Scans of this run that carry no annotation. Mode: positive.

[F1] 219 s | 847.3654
```
- 116.9675: 52
- 195.0367: 892
- 653.3233: 52
- 653.3469: 74
- 787.4232: 33
- 847.3593: 999
```

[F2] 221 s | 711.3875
```
- 59.0631: 465
- 184.0758: 33
- 219.1755: 75
- 427.0193: 134
- 541.2016: 75
- 651.3573: 217
- 651.4509: 41
- 693.3719: 85
- 711.3879: 999
```

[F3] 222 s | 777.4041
```
- 163.1108: 73
- 219.1694: 110
- 486.1391: 131
- 583.2488: 221
- 583.2775: 113
- 583.4810: 62
- 648.2402: 173
- 648.2749: 65
- 704.3106: 999
- 717.3782: 91
- 717.4292: 68
- 718.4213: 91
- 759.4622: 47
- 760.3762: 915
```

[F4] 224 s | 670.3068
```
- 541.1486: 156
- 597.2093: 246
- 597.2384: 200
- 653.2769: 999
- 653.3051: 107
- 653.3265: 64
- 653.3608: 43
- 670.3067: 310
```

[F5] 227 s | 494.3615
```
- 195.0422: 32
- 322.3474: 173
- 340.3531: 139
- 420.3278: 43
- 476.3460: 25
- 476.3737: 25
- 492.7966: 51
- 494.3641: 999
```

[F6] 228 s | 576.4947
```
- 95.0837: 26
- 121.1041: 31
- 123.1156: 65
- 137.1341: 65
- 243.2074: 33
- 255.2396: 25
- 279.2334: 528
- 333.2763: 29
- 375.3297: 51
- 417.3724: 54
- 523.4437: 70
- 541.4672: 158
- 559.4720: 999
- 576.4937: 950
```

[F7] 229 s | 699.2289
```
- 242.9588: 7
- 375.0425: 58
- 375.0540: 8
- 431.0952: 9
- 431.1115: 23
- 455.0042: 14
- 531.0284: 22
- 587.1038: 115
- 638.9701: 16
- 643.1656: 242
- 699.2254: 999
```

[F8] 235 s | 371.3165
```
- 116.9687: 558
- 129.0552: 52
- 134.9810: 67
- 159.0210: 107
- 184.8567: 105
- 195.0366: 999
- 226.9009: 38
- 232.9922: 31
- 268.9481: 147
- 286.9640: 86
- 310.9972: 243
- 329.0052: 359
- 353.0385: 91
- 355.0776: 77
```

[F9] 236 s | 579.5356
```
- 95.0926: 24
- 121.0963: 14
- 121.1033: 9
- 123.1185: 14
- 525.4594: 28
- 525.4901: 19
- 561.4848: 177
- 561.5215: 10
- 579.5320: 999
```

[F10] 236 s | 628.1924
```
- 147.0695: 46
- 207.0300: 73
- 223.0667: 260
- 266.9994: 174
- 281.0516: 167
- 297.0820: 169
- 341.0216: 220
- 355.0723: 893
- 371.1025: 999
- 429.0841: 317
- 445.1105: 81
- 445.1265: 135
- 628.1865: 810
```

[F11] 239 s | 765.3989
```
- 294.0944: 28
- 378.1852: 52
- 486.1458: 48
- 542.2052: 282
- 748.3727: 999
- 765.3991: 189
```

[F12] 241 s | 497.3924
```
- 59.0636: 344
- 437.0898: 77
- 479.3911: 40
- 497.3915: 999
```

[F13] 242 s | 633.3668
```
- 195.0332: 999
- 633.3657: 307
```

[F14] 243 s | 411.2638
```
- 175.0163: 82
- 217.0177: 999
- 217.0442: 27
- 231.0751: 69
- 350.9494: 25
- 355.2117: 127
- 411.2659: 225
```

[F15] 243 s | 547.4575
```
- 292.2025: 73
- 427.0095: 59
- 529.5080: 66
- 530.4311: 999
- 547.4576: 50
```

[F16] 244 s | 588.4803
```
- 59.0631: 13
- 59.0679: 23
- 104.1071: 30
- 141.0166: 23
- 195.0340: 92
- 196.1557: 28
- 547.4041: 77
- 588.4857: 999
```

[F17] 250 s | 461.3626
```
- 57.0702: 25
- 151.0730: 82
- 153.0490: 82
- 155.0721: 69
- 419.3407: 261
- 419.3607: 159
- 461.3594: 999
```

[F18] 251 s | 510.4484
```
- 510.2610: 53
- 510.3597: 159
- 510.4443: 999
- 510.4656: 442
```

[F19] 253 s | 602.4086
```
- 104.1060: 30
- 542.1823: 13
- 543.3411: 341
- 543.3740: 56
- 602.4136: 999
```

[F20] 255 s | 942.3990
```
- 116.9690: 47
- 195.0355: 537
- 748.3585: 139
- 748.3745: 218
- 748.4071: 20
- 820.0405: 104
- 882.5353: 86
- 942.4017: 999
```

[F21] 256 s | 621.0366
```
- 146.8733: 95
- 232.9767: 29
- 232.9907: 32
- 324.9054: 58
- 324.9234: 75
- 324.9460: 35
- 342.9306: 47
- 411.0377: 86
- 427.0119: 999
- 603.0266: 615
- 621.0376: 610
```

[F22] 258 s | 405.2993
```
- 57.0791: 59
- 71.0876: 144
- 71.0956: 128
- 85.1024: 75
- 113.1351: 95
- 116.9689: 289
- 127.1475: 125
- 149.0248: 575
- 195.0370: 999
- 211.0306: 86
- 293.1845: 102
- 323.2255: 107
- 344.9868: 69
- 405.3000: 858
```

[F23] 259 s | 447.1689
```
- 116.9689: 16
- 117.0126: 54
- 147.0212: 18
- 147.1185: 42
- 189.0312: 20
- 195.0356: 180
- 217.0200: 15
- 253.0905: 134
- 371.0437: 19
- 391.1015: 88
- 391.1173: 88
- 417.1647: 51
- 447.1682: 999
```

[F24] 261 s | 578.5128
```
- 280.2304: 34
- 293.2462: 23
- 307.2686: 86
- 391.3542: 60
- 419.3747: 23
- 449.3554: 47
- 459.3790: 48
- 477.3901: 24
- 525.4628: 118
- 543.4739: 372
- 543.5042: 83
- 561.4866: 999
- 561.5386: 37
- 578.5073: 558
```

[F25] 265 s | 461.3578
```
- 125.0594: 32
- 177.0562: 52
- 179.0656: 29
- 195.0326: 85
- 217.0200: 21
- 219.1009: 21
- 419.3522: 999
- 443.3244: 68
- 443.3461: 332
- 461.3578: 293
```

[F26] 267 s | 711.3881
```
- 59.0646: 64
- 184.0746: 47
- 416.1873: 100
- 427.0038: 17
- 475.2649: 83
- 509.3032: 18
- 517.3474: 23
- 528.4099: 21
- 528.4538: 18
- 651.2243: 20
- 651.3647: 25
- 652.4121: 105
- 653.3331: 49
- 711.3878: 999
```

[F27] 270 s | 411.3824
```
- 57.0732: 28
- 67.0569: 58
- 69.0722: 35
- 109.1021: 533
- 127.1115: 111
- 217.0167: 999
- 267.2679: 57
- 393.3685: 123
- 394.2342: 28
- 411.3807: 552
```

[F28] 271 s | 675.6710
```
- 86.1036: 27
- 184.0729: 999
- 185.0761: 365
- 186.0781: 152
- 303.3079: 55
- 338.3390: 309
- 657.5156: 40
- 673.1812: 54
- 673.2361: 27
- 673.3679: 27
- 673.3954: 176
- 675.6775: 81
```

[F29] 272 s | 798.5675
```
- 125.0056: 13
- 184.0734: 156
- 528.2067: 8
- 686.3845: 9
- 738.3472: 16
- 780.5490: 332
- 796.0158: 7
- 798.5600: 999
```

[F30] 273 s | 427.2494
```
- 147.0173: 19
- 161.1351: 20
- 164.9858: 123
- 179.0017: 353
- 180.9785: 37
- 194.9986: 27
- 197.0199: 22
- 232.9824: 80
- 233.0117: 24
- 247.0614: 78
- 261.0797: 94
- 329.1475: 42
- 366.9963: 22
- 427.2516: 999
```

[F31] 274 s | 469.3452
```
- 107.1187: 40
- 133.1021: 112
- 133.1069: 45
- 469.3459: 999
```

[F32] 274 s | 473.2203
```
- 117.0107: 20
- 147.0209: 138
- 147.1171: 44
- 165.0311: 61
- 210.9924: 36
- 229.0034: 49
- 305.0327: 58
- 361.0963: 107
- 417.1593: 999
- 473.2217: 410
```

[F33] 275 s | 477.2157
```
- 147.1154: 70
- 193.0386: 45
- 197.1305: 38
- 215.1411: 132
- 223.0521: 189
- 243.1707: 66
- 271.2045: 192
- 279.1140: 303
- 297.1270: 48
- 305.0358: 191
- 335.1769: 603
- 343.0871: 45
- 361.0970: 348
- 417.1605: 999
```

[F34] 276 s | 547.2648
```
- 59.0602: 76
- 59.0662: 25
- 324.9055: 60
- 427.0133: 999
- 445.0236: 348
- 487.0250: 146
- 487.0477: 765
- 547.2639: 386
```

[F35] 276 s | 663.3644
```
- 59.0655: 111
- 469.0626: 56
- 603.1561: 38
- 605.3161: 196
- 605.3429: 51
- 661.3022: 13
- 663.3730: 999
```

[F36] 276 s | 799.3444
```
- 195.0367: 391
- 217.0183: 494
- 393.0414: 72
- 411.0438: 999
- 587.0463: 317
- 587.0847: 157
- 605.0763: 349
- 605.3139: 155
- 702.0683: 57
- 737.2490: 78
- 758.1196: 99
- 781.0765: 141
- 781.5591: 81
- 799.3480: 452
```

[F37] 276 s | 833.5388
```
- 163.1104: 32
- 184.0723: 86
- 219.1741: 123
- 355.0710: 19
- 417.1589: 130
- 592.2662: 192
- 648.3077: 39
- 648.3292: 117
- 704.3809: 34
- 704.4231: 54
- 773.4330: 28
- 815.5758: 73
- 833.5465: 999
```

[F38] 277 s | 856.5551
```
- 59.0636: 45
- 59.0775: 9
- 838.5099: 54
- 838.5505: 11
- 838.5914: 33
- 856.5612: 999
```

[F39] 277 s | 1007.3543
```
- 479.0813: 31
- 813.0419: 7
- 895.2322: 326
- 951.2923: 207
- 1007.3558: 999
```

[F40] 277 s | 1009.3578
```
- 195.0378: 30
- 317.0585: 10
- 371.0516: 30
- 389.0604: 15
- 481.0898: 25
- 603.0341: 12
- 797.0521: 25
- 895.2330: 28
- 896.2484: 7
- 897.2347: 337
- 953.2421: 7
- 953.2956: 213
- 953.4141: 10
- 1009.3622: 999
```

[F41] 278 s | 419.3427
```
- 57.0740: 133
- 71.0879: 348
- 85.1032: 214
- 121.0271: 24
- 127.1477: 207
- 149.0232: 999
- 167.0347: 64
- 167.0500: 70
- 275.1620: 273
- 293.1719: 175
- 293.2107: 44
- 337.1832: 24
- 363.1125: 25
- 419.3476: 105
```

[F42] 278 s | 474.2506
```
- 147.0191: 79
- 147.1154: 53
- 148.0247: 52
- 165.0345: 51
- 166.0368: 27
- 229.0019: 54
- 305.1362: 32
- 306.0388: 36
- 306.1341: 41
- 361.1968: 72
- 362.2093: 41
- 417.1592: 222
- 418.1614: 999
- 418.2533: 86
```

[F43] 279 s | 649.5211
```
- 184.0730: 460
- 299.1364: 12
- 643.2599: 54
- 643.2933: 604
- 649.5307: 999
```

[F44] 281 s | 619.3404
```
- 184.0779: 200
- 223.0499: 220
- 271.2017: 324
- 280.1162: 247
- 431.1368: 459
- 509.1875: 999
```

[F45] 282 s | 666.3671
```
- 223.0512: 22
- 279.1135: 22
- 335.1779: 24
- 433.1542: 35
- 453.1223: 35
- 509.1836: 118
- 565.2468: 86
- 621.3087: 999
- 666.3656: 891
```

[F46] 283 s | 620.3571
```
- 215.1578: 93
- 223.0530: 149
- 226.9881: 200
- 271.2071: 258
- 279.1141: 222
- 335.1787: 225
- 415.1437: 492
- 433.1549: 137
- 453.1283: 464
- 493.1677: 88
- 509.1833: 999
- 565.2429: 783
- 605.2701: 248
- 605.2897: 141
```

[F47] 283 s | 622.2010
```
- 223.0522: 244
- 224.0553: 111
- 272.2094: 123
- 279.1147: 184
- 280.1175: 135
- 335.1774: 149
- 336.1811: 163
- 434.1569: 109
- 453.1219: 210
- 454.1259: 296
- 509.1846: 470
- 510.1883: 999
- 565.2476: 196
- 566.2508: 725
```

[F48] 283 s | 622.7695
```
- 223.0524: 253
- 224.0553: 132
- 272.2086: 102
- 279.1149: 168
- 280.1176: 140
- 335.1764: 116
- 336.1807: 154
- 434.1569: 123
- 453.1228: 164
- 454.1256: 305
- 509.1842: 329
- 510.1884: 999
- 565.2477: 111
- 566.2503: 680
```

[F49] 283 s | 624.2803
```
- 223.0523: 175
- 224.0560: 165
- 225.0583: 112
- 279.1169: 108
- 280.1208: 149
- 281.1214: 114
- 454.1286: 130
- 455.1296: 270
- 456.1299: 212
- 510.1847: 221
- 511.1903: 654
- 512.1937: 999
- 567.2536: 344
- 568.2571: 784
```

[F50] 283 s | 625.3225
```
- 223.0516: 69
- 279.1135: 66
- 335.1749: 72
- 453.1198: 44
- 456.1328: 43
- 457.1346: 34
- 509.1847: 306
- 511.1935: 32
- 512.1951: 144
- 513.1956: 120
- 565.2480: 784
- 568.2581: 55
- 569.2607: 140
- 625.3209: 999
```

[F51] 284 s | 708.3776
```
- 88.0774: 107
- 184.0712: 7
- 453.1250: 12
- 509.1841: 30
- 565.2512: 16
- 621.3159: 175
- 706.1038: 6
- 708.3763: 999
```

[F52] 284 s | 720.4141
```
- 100.1135: 124
- 125.0023: 10
- 184.0737: 115
- 185.0776: 30
- 326.0935: 17
- 368.1053: 12
- 519.4964: 10
- 565.2437: 10
- 621.3115: 114
- 644.2975: 36
- 660.2679: 50
- 678.2551: 25
- 698.2642: 11
- 720.4133: 999
```

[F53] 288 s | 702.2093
```
- 223.0648: 108
- 266.9991: 167
- 281.0528: 164
- 297.0848: 101
- 341.0181: 278
- 355.0714: 580
- 371.1016: 492
- 429.0881: 382
- 445.1220: 400
- 519.1319: 49
- 643.2880: 67
- 667.1831: 150
- 685.1972: 49
- 702.2149: 999
```

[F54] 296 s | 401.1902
```
- 116.9695: 141
- 149.0226: 80
- 236.9355: 301
- 289.0737: 999
- 339.0529: 361
- 341.0871: 723
```

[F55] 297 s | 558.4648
```
- 59.0656: 17
- 558.4596: 999
```

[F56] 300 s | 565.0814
```
- 116.9685: 29
- 195.0359: 238
- 268.9492: 35
- 310.9966: 52
- 329.0078: 130
- 353.0463: 22
- 371.0543: 999
- 565.0799: 70
```

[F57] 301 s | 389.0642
```
- 116.9689: 336
- 134.9787: 45
- 152.9887: 27
- 195.0363: 999
- 371.0552: 177
- 389.0649: 52
```

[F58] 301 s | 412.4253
```
- 59.0646: 937
- 116.9694: 779
- 195.0372: 874
- 217.0193: 999
- 218.0198: 590
- 232.9801: 140
- 232.9941: 210
- 292.9947: 157
```

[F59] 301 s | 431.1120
```
- 116.9692: 205
- 134.9785: 29
- 152.9879: 37
- 195.0367: 748
- 237.0829: 999
- 431.1177: 110
```

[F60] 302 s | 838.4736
```
- 184.0746: 48
- 217.0176: 50
- 643.2745: 11
- 644.3054: 201
- 697.5291: 110
- 698.5142: 35
- 698.5422: 23
- 778.4838: 190
- 838.4739: 999
```

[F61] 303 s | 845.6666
```
- 179.1090: 18
- 184.0739: 268
- 185.0732: 11
- 219.1752: 14
- 576.2689: 27
- 697.5161: 95
- 725.4553: 13
- 755.4571: 18
- 785.4877: 286
- 785.5408: 23
- 786.4784: 23
- 787.5782: 14
- 787.5984: 37
- 845.6758: 999
```

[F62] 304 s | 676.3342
```
- 125.0002: 36
- 184.0737: 999
- 185.0767: 168
- 658.5369: 36
- 674.4046: 22
```

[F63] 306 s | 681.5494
```
- 223.0507: 15
- 279.1195: 25
- 280.2685: 15
- 433.1492: 15
- 474.4669: 40
- 492.4748: 35
- 498.4868: 173
- 509.1848: 126
- 565.2570: 55
- 621.3087: 273
- 621.3464: 19
- 622.4761: 338
- 639.3187: 59
- 681.5502: 999
```

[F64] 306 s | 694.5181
```
- 86.0961: 9
- 236.2393: 8
- 346.0122: 7
- 407.2697: 12
- 448.7845: 18
- 474.4676: 79
- 492.4751: 52
- 579.5331: 275
- 628.3939: 17
- 654.4083: 27
- 664.9630: 22
- 664.9828: 48
- 692.3138: 11
- 694.5169: 999
```

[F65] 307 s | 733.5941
```
- 184.0737: 433
- 657.5389: 22
- 675.5430: 999
- 715.5734: 23
- 733.5848: 360
```

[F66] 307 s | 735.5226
```
- 184.0729: 218
- 184.0921: 72
- 185.0733: 56
- 459.7794: 119
- 514.4601: 71
- 552.4776: 178
- 638.4468: 201
- 676.4720: 162
- 676.5498: 72
- 677.5412: 189
- 677.5738: 90
- 697.5265: 219
- 705.5098: 202
- 735.5333: 999
```

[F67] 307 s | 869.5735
```
- 184.0734: 302
- 673.4245: 28
- 675.5409: 999
- 851.4835: 39
- 869.5736: 278
```

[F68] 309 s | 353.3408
```
- 69.0731: 505
- 116.9670: 42
- 127.0873: 64
- 146.8739: 185
- 148.8889: 258
- 190.9376: 40
- 195.0394: 93
- 232.9837: 823
- 250.9896: 93
- 285.2765: 172
- 293.0052: 706
- 311.0134: 52
- 311.1646: 34
- 353.3416: 999
```

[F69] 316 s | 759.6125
```
- 184.0735: 320
- 701.5566: 999
```

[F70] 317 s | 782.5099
```
- 184.0737: 112
- 203.1438: 9
- 217.1599: 15
- 219.1744: 114
- 260.1663: 77
- 303.1706: 40
- 346.1746: 82
- 564.3434: 117
- 599.5105: 10
- 641.5159: 8
- 665.4739: 12
- 723.5291: 16
- 724.5445: 54
- 782.5101: 999
```

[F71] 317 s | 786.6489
```
- 86.0984: 64
- 184.0740: 162
- 186.0731: 8
- 198.0869: 26
- 260.1728: 21
- 642.4363: 11
- 715.5477: 11
- 715.5792: 44
- 723.5330: 15
- 727.4529: 15
- 728.5285: 31
- 768.5506: 8
- 784.2173: 28
- 786.6481: 999
```

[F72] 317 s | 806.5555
```
- 184.0733: 258
- 222.0932: 16
- 537.3389: 16
- 550.3406: 24
- 650.4373: 15
- 660.4620: 29
- 661.4663: 372
- 662.4753: 20
- 665.4781: 18
- 693.4560: 19
- 706.4632: 36
- 724.5407: 29
- 760.5555: 38
- 806.5550: 999
```

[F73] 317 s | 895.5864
```
- 184.0733: 260
- 699.3470: 32
- 701.5593: 999
- 895.5881: 209
```

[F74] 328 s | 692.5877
```
- 125.0006: 30
- 184.0733: 999
- 185.0770: 414
- 186.0776: 304
- 187.0825: 74
```

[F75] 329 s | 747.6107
```
- 125.0001: 26
- 184.0732: 460
- 689.5201: 16
- 689.5570: 675
- 729.6346: 18
- 747.6008: 999
```

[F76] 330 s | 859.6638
```
- 59.0635: 7
- 184.0738: 155
- 718.4450: 42
- 762.5257: 22
- 776.5200: 20
- 777.5194: 32
- 777.5366: 24
- 799.5147: 27
- 800.4982: 22
- 856.9598: 9
- 859.6629: 999
```

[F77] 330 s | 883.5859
```
- 184.0726: 212
- 283.0149: 21
- 689.5577: 999
- 700.5827: 39
- 786.5153: 41
- 883.5864: 131
```

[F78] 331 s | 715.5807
```
- 184.0740: 429
- 184.1025: 11
- 656.4257: 45
- 697.5699: 22
- 715.5737: 999
```

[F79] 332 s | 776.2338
```
- 184.0739: 334
- 223.0623: 75
- 281.0487: 88
- 297.0801: 73
- 341.0179: 130
- 355.0700: 374
- 371.1009: 294
- 429.0875: 207
- 445.1182: 197
- 503.1059: 131
- 593.4594: 49
- 717.4435: 118
- 741.2056: 179
- 776.2331: 999
```

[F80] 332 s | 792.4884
```
- 162.9541: 19
- 184.0728: 166
- 310.3112: 8
- 409.1630: 12
- 431.2229: 15
- 490.2942: 44
- 609.4290: 16
- 651.5334: 10
- 733.4191: 169
- 733.4733: 11
- 734.5552: 17
- 790.0131: 15
- 790.0545: 15
- 792.4962: 999
```

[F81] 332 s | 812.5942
```
- 184.0732: 154
- 752.5107: 22
- 754.5355: 999
- 812.5879: 231
```

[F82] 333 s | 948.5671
```
- 184.0734: 100
- 754.5361: 999
- 948.5614: 268
```

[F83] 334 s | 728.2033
```
- 184.0739: 999
- 184.0951: 38
- 698.5304: 50
```

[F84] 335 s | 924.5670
```
- 184.0737: 116
- 730.5364: 999
- 924.5642: 265
```

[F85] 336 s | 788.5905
```
- 184.0734: 195
- 594.4948: 36
- 730.5369: 999
- 788.5920: 404
```

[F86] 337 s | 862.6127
```
- 184.0729: 135
- 264.2687: 72
- 502.4943: 23
- 520.5067: 235
- 538.5164: 68
- 602.5115: 20
- 802.5237: 30
- 802.5534: 23
- 804.5545: 999
- 844.6202: 238
- 862.6151: 642
```

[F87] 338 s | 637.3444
```
- 83.0534: 16
- 147.0813: 5
- 159.0805: 49
- 229.1016: 105
- 267.1512: 56
- 281.1297: 22
- 285.1541: 29
- 297.1256: 72
- 353.1886: 184
- 431.1761: 162
- 581.2747: 10
- 605.3927: 21
- 637.3422: 999
```

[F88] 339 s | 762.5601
```
- 184.0736: 131
- 502.3301: 8
- 508.3351: 7
- 573.4877: 32
- 579.4857: 10
- 579.5244: 6
- 621.4865: 167
- 703.4867: 21
- 704.5184: 7
- 704.5791: 15
- 760.1534: 9
- 762.5601: 999
```

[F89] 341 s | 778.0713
```
- 184.0737: 999
- 184.0913: 204
- 573.4852: 359
- 595.4782: 122
- 671.8496: 259
- 719.4654: 403
- 719.4957: 805
- 756.5457: 964
- 757.5626: 276
```

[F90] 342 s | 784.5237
```
- 184.0735: 327
- 203.1448: 37
- 219.1743: 999
- 726.5671: 22
- 728.4736: 31
- 780.5666: 29
- 784.5241: 351
```

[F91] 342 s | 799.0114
```
- 124.9996: 168
- 184.0728: 944
- 217.0217: 331
- 219.1732: 999
```

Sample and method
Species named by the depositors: Homo sapiens/Rattus norvegicus
Sample: method: QTOF positive mode
Data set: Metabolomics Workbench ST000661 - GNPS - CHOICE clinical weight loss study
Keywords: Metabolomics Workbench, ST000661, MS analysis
